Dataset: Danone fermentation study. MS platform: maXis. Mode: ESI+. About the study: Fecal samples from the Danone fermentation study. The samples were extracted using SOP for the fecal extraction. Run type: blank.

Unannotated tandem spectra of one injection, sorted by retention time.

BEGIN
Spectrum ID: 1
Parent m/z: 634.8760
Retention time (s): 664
90.9769|143
158.9644|357
226.9036|41
226.9505|999
227.9535|58
294.9357|70
298.8615|34
362.9260|684
363.9359|33
430.9137|449
498.8981|72
566.8683|32
END

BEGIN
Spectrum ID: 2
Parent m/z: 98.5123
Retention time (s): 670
77.9989|95
87.0047|999
88.0046|65
95.0119|61
96.0092|811
97.0090|159
END

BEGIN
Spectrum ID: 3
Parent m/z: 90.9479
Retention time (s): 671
83.9972|170
86.0225|104
87.0058|807
87.8658|159
88.0044|999
88.0203|368
90.9484|247
END

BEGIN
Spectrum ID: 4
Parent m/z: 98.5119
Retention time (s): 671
77.9991|65
87.0044|371
88.0068|37
90.9497|40
96.0095|999
97.0092|135
END

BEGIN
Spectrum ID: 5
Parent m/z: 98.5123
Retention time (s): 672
74.9505|37
77.9990|72
82.9950|38
87.0048|999
95.0106|71
96.0091|578
97.0105|59
END

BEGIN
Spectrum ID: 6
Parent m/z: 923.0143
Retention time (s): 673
227.9274|66
245.9322|65
247.9323|230
250.9112|59
321.9309|89
453.9474|94
543.9561|58
545.9462|58
565.9653|198
657.9663|81
677.9742|307
789.9869|511
790.9918|101
923.0135|999
END

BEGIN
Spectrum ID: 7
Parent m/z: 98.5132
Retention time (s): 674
77.9971|56
87.0051|545
88.0056|65
89.9619|32
90.9473|78
95.0130|54
96.0092|999
97.0086|73
END

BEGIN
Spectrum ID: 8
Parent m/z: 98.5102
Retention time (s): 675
78.0003|56
87.0044|827
88.0038|64
88.9529|56
89.9729|43
90.9478|49
95.0125|42
96.0087|999
97.0096|279
END

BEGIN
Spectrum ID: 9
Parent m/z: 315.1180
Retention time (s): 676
105.0319|111
149.0598|999
150.0634|115
152.0712|31
174.9019|38
192.9149|45
210.9216|43
264.9017|46
279.0914|34
END

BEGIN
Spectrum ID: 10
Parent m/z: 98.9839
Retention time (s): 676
87.0051|924
88.0044|36
90.9484|93
96.0094|999
97.0115|33
98.9836|950
END

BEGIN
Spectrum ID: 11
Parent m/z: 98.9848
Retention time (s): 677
74.9535|45
77.9994|57
87.0048|876
88.0064|68
89.0056|35
90.9463|215
96.0107|999
97.0119|119
98.9830|927
END

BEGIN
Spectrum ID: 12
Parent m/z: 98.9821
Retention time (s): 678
84.0217|32
86.0067|41
87.0042|884
90.9482|60
96.0092|608
97.0124|142
97.0294|45
98.9841|999
END

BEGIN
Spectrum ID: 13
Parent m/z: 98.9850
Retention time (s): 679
80.9738|28
87.0044|411
88.0043|28
90.9471|98
96.0091|310
96.9329|19
97.1222|24
98.9845|999
END

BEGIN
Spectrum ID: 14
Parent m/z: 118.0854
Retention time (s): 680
76.9335|61
94.9443|75
96.0040|61
106.0272|96
113.9579|90
118.0862|999
END

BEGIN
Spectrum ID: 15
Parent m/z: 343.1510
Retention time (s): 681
105.0316|299
163.0742|999
164.0778|190
220.9152|95
236.8814|93
252.8246|64
286.8677|70
288.0864|88
294.8764|62
295.8830|77
298.8687|111
300.8304|77
303.1265|75
337.3591|85
END

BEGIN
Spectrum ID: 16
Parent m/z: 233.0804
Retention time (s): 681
105.0313|144
155.9763|84
157.9637|94
170.9103|80
179.0032|104
191.0931|87
209.0704|304
209.9474|134
210.9313|190
211.9402|304
211.9987|84
215.0213|197
221.9635|110
233.0768|999
END

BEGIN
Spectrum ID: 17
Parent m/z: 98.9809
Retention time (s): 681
74.9524|30
80.9723|27
87.0054|248
90.9465|37
96.0096|374
96.0972|25
97.0105|45
98.9847|999
END

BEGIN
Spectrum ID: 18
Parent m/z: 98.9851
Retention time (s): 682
87.0047|482
89.9658|62
90.9471|122
96.0090|836
97.0073|31
98.9838|999
END

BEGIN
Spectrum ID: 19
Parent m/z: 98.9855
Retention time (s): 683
87.0042|364
87.0729|27
90.9476|72
96.0109|376
98.9841|999
END

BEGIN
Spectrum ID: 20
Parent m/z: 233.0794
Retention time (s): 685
105.0365|156
167.9610|91
170.9162|100
188.9227|136
192.9384|85
201.9417|88
204.9709|85
209.0587|97
210.9343|127
211.9344|180
218.0717|203
226.9690|121
228.9628|85
233.0782|999
END

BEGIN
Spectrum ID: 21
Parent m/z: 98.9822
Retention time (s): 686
86.9726|60
87.0042|427
90.9503|58
92.1215|56
96.0105|217
97.0125|124
98.9848|999
END

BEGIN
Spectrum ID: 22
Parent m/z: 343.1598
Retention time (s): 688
105.0350|300
163.0757|999
164.0819|158
189.0361|58
217.9565|47
223.9887|47
301.0583|73
302.3636|51
302.9587|53
303.9056|64
308.7602|56
313.8474|64
326.0281|47
336.8617|49
END

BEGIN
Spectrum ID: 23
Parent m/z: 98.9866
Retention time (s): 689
74.9555|65
77.9964|80
87.0037|410
90.9499|42
96.0103|639
96.0729|104
97.0096|114
97.0307|171
98.9835|999
END

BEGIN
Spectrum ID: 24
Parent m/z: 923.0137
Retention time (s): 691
229.9257|79
245.9393|89
247.9292|200
248.9166|82
250.9115|106
299.9309|68
321.9278|135
453.9510|91
563.9696|69
565.9697|168
677.9725|327
678.9761|80
789.9882|643
923.0156|999
END

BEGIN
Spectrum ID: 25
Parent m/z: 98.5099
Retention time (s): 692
77.9828|96
77.9990|182
87.0036|844
88.9432|93
94.9946|80
95.0123|77
96.0096|999
END

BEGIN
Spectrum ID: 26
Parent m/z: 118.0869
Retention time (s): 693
85.0065|121
118.0854|999
END

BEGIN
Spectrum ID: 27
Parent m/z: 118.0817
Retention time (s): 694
91.0542|50
96.0119|90
118.0848|999
END

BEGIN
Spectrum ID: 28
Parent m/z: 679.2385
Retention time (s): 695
105.0171|70
105.0338|84
337.1017|397
338.1088|131
350.9078|64
362.7303|84
365.1381|999
366.1401|115
389.7835|154
478.7666|59
507.7909|92
566.5325|62
576.6539|62
629.9127|73
END

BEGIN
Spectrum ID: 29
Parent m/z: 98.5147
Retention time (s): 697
79.0121|77
86.0061|145
87.0042|615
88.0075|112
96.0100|999
97.0040|60
END

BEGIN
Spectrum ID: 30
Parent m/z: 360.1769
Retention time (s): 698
95.0477|62
105.0342|215
106.0353|62
132.9739|70
162.0006|55
163.0742|999
164.0809|201
176.9732|51
214.9129|45
247.8493|66
287.8690|45
300.9889|53
338.8377|60
357.3217|49
END

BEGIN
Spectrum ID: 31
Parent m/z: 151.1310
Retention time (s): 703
84.9601|123
89.0581|118
123.0777|164
126.9520|128
127.0486|179
128.0986|159
132.0021|215
134.0863|118
134.9396|149
135.1038|420
136.1052|133
139.9843|149
140.0388|195
151.1308|999
END

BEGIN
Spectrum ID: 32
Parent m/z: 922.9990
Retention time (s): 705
245.9378|164
247.9299|290
250.9144|155
319.9355|131
321.9309|178
341.9310|130
431.9454|159
453.9473|223
545.9500|170
565.9626|407
675.9705|122
677.9788|611
678.9775|133
789.9897|999
END

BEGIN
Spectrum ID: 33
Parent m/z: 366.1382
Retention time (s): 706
106.0394|92
167.1111|140
182.0350|85
213.1711|122
243.0956|166
244.1004|88
290.8483|125
290.8974|129
299.0906|88
300.8504|103
344.1498|100
351.3975|103
358.2282|136
366.1382|999
END

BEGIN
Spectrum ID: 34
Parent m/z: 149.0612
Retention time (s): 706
97.0057|15
105.0323|162
116.0020|12
121.0277|15
126.9664|20
132.0824|11
135.1027|27
136.1012|13
143.9789|16
144.9759|17
146.0300|16
149.0600|999
END

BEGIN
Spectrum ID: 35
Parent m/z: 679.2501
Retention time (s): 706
229.9227|64
337.1064|539
338.1064|213
344.8900|72
365.1393|999
366.1397|191
517.7914|77
558.5391|69
565.9659|64
584.3246|96
600.9684|58
615.1138|66
619.9249|64
647.5496|61
END

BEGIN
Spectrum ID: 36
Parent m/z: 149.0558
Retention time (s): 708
77.0382|14
78.9961|9
105.0348|134
106.9946|15
113.9560|17
115.9733|15
121.9693|10
131.0903|23
132.0050|18
135.1047|27
149.0592|999
END

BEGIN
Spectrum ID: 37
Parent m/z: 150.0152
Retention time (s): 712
85.1081|114
105.0343|999
127.9697|54
127.9894|79
132.0044|84
135.1030|190
140.9497|43
150.0146|512
END

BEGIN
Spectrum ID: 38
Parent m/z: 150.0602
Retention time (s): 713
99.0051|120
105.0337|813
115.9694|160
122.0123|147
132.0025|340
135.1032|220
140.9509|280
150.0618|999
END

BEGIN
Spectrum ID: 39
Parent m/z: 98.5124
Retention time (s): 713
87.0058|874
88.0232|65
90.9464|50
95.0152|120
96.0096|999
97.0103|85
END

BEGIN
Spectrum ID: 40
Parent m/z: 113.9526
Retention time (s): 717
74.9357|51
90.9476|999
91.0031|60
99.0050|69
100.9428|105
108.9583|261
END

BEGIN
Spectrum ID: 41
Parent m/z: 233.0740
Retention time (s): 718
105.0319|783
106.9423|350
145.9621|533
147.0339|682
162.9876|533
169.9301|599
191.0662|433
192.9571|632
208.8945|383
209.0635|500
217.9919|383
218.0718|999
219.9280|433
222.0278|433
END

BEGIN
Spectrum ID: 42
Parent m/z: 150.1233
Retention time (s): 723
95.0302|31
95.0543|25
99.0074|35
104.0082|31
105.0338|159
107.9476|35
110.0078|31
122.0202|79
128.0236|45
135.1064|142
146.0312|42
150.1270|999
END

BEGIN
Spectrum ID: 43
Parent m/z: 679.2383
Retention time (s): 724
314.8737|51
337.1003|476
338.0980|61
339.0998|57
365.1362|999
366.1480|123
430.7719|45
476.7921|49
485.1126|41
566.9063|53
581.0281|51
588.8864|80
593.2833|55
598.8273|53
END

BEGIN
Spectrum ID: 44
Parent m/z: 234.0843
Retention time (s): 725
105.0332|376
145.9650|350
168.9172|402
172.9608|324
175.9222|324
188.9240|402
191.9604|298
193.9291|324
209.9426|584
210.9208|454
210.9707|376
211.9393|999
216.0150|311
234.0822|752
END

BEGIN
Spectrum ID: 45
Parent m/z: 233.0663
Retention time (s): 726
105.0325|999
156.9759|325
167.9128|313
192.9811|493
197.0115|217
198.9367|253
198.9830|265
206.1338|469
208.9647|433
209.9498|229
211.9400|241
215.0231|614
216.0321|193
227.9646|433
END

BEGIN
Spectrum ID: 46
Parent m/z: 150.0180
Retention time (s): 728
97.0125|151
99.0011|164
105.0324|999
114.0995|84
128.0218|122
132.0030|201
135.0979|109
END

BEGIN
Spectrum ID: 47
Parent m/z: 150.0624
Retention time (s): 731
86.9936|234
105.0337|999
113.9711|287
115.9708|148
130.9615|208
134.0979|252
135.1011|399
139.0982|208
150.0650|443
END

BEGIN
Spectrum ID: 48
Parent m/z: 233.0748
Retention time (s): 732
77.0393|94
105.0339|119
109.1009|70
131.9742|44
180.9795|47
185.9428|87
188.9266|59
198.0216|51
200.0613|70
208.9579|47
211.9380|80
218.0659|63
228.9592|49
233.0779|999
END

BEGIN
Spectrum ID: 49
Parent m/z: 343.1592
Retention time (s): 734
105.0319|328
149.0553|33
163.0735|999
164.0779|156
224.9309|37
247.2408|39
259.9264|37
265.9433|31
267.0208|49
283.2625|49
296.8598|34
301.9044|37
340.8974|33
341.2795|34
END

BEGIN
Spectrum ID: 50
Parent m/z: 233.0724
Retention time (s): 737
105.0423|999
128.9640|461
137.0978|845
149.9419|512
172.9532|564
178.9815|564
181.0154|794
193.8776|640
194.9547|666
197.0097|512
208.0506|589
209.0622|743
211.0142|743
211.9401|692
END

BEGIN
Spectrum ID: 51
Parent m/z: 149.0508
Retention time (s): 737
90.9752|155
105.0356|999
106.0391|133
108.9621|128
111.0536|117
126.0164|89
132.0049|111
135.1014|372
136.1071|150
END

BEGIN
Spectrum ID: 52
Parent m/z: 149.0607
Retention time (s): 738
92.9670|17
95.0480|26
96.0509|17
105.0329|223
120.9869|29
135.1027|38
149.0591|999
END

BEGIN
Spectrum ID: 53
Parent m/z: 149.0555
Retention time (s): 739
87.0039|26
105.0331|236
131.9277|32
135.1027|68
149.0593|999
END

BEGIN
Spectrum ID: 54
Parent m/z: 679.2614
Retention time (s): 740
337.1042|789
338.1064|128
365.1357|999
366.1418|356
367.1406|106
400.0336|64
529.8253|69
532.7700|53
542.9398|56
562.1967|58
572.7750|69
593.9930|64
613.2245|64
621.6368|80
END

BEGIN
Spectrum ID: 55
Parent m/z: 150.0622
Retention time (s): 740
80.9935|167
99.0410|235
105.0323|999
106.0380|340
121.9678|197
121.9951|197
122.0170|272
132.0036|204
134.0833|182
135.1006|742
140.9596|257
146.0289|121
150.0640|651
END

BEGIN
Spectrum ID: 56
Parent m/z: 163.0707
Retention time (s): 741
105.0327|674
114.9032|53
117.9594|80
117.9780|143
138.9791|76
139.9781|60
148.9666|60
163.0742|999
END

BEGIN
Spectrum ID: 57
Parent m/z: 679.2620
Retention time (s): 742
105.0317|53
143.1064|55
337.0579|50
337.1072|597
338.1034|59
365.1368|999
366.1381|230
495.5025|55
520.4272|66
551.3130|70
600.2917|50
621.8064|66
641.7264|61
658.9033|59
END

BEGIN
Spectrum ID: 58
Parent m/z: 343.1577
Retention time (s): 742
105.0329|570
162.8657|74
163.0334|53
163.0761|999
164.0793|122
182.8959|60
212.9822|53
220.9867|65
238.9954|103
246.8210|62
272.9546|53
276.9100|79
284.8503|69
331.8464|60
END

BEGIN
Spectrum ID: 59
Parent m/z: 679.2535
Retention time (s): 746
185.0349|45
198.8830|79
293.1610|47
315.9425|58
337.0386|36
337.1070|463
338.0805|37
365.0577|36
365.1346|999
366.1359|117
385.1088|37
389.9186|53
394.9904|37
598.7254|47
END

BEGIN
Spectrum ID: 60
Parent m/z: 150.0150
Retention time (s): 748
90.9780|159
105.0338|999
106.0372|98
128.0222|141
134.0949|272
135.1043|338
136.1122|75
150.0129|563
END

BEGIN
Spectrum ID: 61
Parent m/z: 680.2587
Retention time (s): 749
105.0350|77
125.0245|43
337.0231|70
337.1065|523
337.3655|51
338.1050|57
365.1369|999
365.9208|43
366.1381|204
367.1464|75
409.8173|56
601.2021|53
615.9218|45
649.3027|45
END

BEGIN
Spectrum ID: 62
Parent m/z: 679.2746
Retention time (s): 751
135.0742|59
243.0812|50
308.8661|44
337.1036|771
337.1944|48
338.1048|176
365.1353|999
366.1437|366
367.1435|59
381.0945|46
486.7968|104
543.7586|65
545.9420|59
605.6869|50
END

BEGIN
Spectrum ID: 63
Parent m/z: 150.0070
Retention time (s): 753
88.0156|195
95.0484|203
105.0339|999
106.0385|268
115.9545|227
128.0189|154
131.9306|195
132.0067|544
134.0984|203
135.1027|585
146.8645|252
END

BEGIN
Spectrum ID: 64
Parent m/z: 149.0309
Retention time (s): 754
78.0428|85
84.9592|78
104.9948|64
105.0327|999
111.9410|118
114.1506|122
121.9673|122
130.0038|78
132.0023|61
134.0977|75
135.1022|139
139.0371|91
END

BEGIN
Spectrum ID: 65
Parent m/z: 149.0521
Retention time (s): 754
105.0339|999
120.0240|95
122.0198|113
128.0198|143
130.9646|65
132.0014|164
137.0101|92
144.9732|83
END

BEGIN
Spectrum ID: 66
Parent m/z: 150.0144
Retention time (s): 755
77.0379|81
88.0136|120
105.0342|999
106.0263|89
122.0177|100
126.1429|73
131.9995|162
132.1036|62
135.1031|69
141.9561|69
150.0132|347
END

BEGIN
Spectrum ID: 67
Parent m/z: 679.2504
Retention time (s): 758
162.0175|127
280.8408|78
315.8749|91
337.1063|767
338.1071|118
365.1339|999
366.1335|300
414.3175|108
504.9728|104
545.8050|144
572.3450|82
576.0344|82
580.3577|82
670.9653|91
END

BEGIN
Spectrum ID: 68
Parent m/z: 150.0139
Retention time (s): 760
105.0344|999
106.0375|105
135.1026|272
150.0162|478
END

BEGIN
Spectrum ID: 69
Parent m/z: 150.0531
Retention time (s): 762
105.0342|999
106.0308|123
119.0715|170
120.0794|176
129.0577|170
132.0031|264
135.1074|141
145.9993|118
END

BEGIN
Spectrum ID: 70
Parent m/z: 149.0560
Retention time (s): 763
95.0516|19
104.0082|25
105.0328|328
106.0374|24
113.9616|14
122.0171|20
135.1042|24
149.0600|999
END

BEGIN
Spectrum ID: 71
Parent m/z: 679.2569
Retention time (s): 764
198.9698|52
337.1031|873
338.0562|70
338.1034|119
354.8835|58
365.1367|999
366.1443|175
367.1457|51
400.9116|67
466.8096|65
540.6331|72
622.1970|60
624.4332|54
649.6976|54
END

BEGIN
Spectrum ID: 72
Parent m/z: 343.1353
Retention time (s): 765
105.0349|230
106.0406|66
142.9486|37
149.0609|64
163.0756|999
164.0824|120
187.0300|31
238.9962|44
289.9671|37
290.9867|44
318.8646|33
341.2225|37
END

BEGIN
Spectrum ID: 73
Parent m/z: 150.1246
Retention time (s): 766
88.0131|68
91.0588|85
105.0347|656
108.9612|75
122.0202|112
126.9692|65
128.0194|68
135.0998|207
150.1275|999
END

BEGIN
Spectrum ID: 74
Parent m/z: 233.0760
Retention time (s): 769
105.0329|126
113.0644|59
117.0627|73
164.9323|56
167.9506|53
179.0021|53
197.0110|59
209.0639|104
209.2396|76
210.9460|67
211.9372|129
215.0072|53
230.9639|65
233.0773|999
END

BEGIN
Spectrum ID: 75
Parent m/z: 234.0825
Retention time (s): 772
108.9570|343
132.0460|388
136.9364|507
137.0152|343
174.0028|656
180.9047|268
193.9280|597
204.9316|373
204.9838|313
229.9953|298
234.0853|999
END
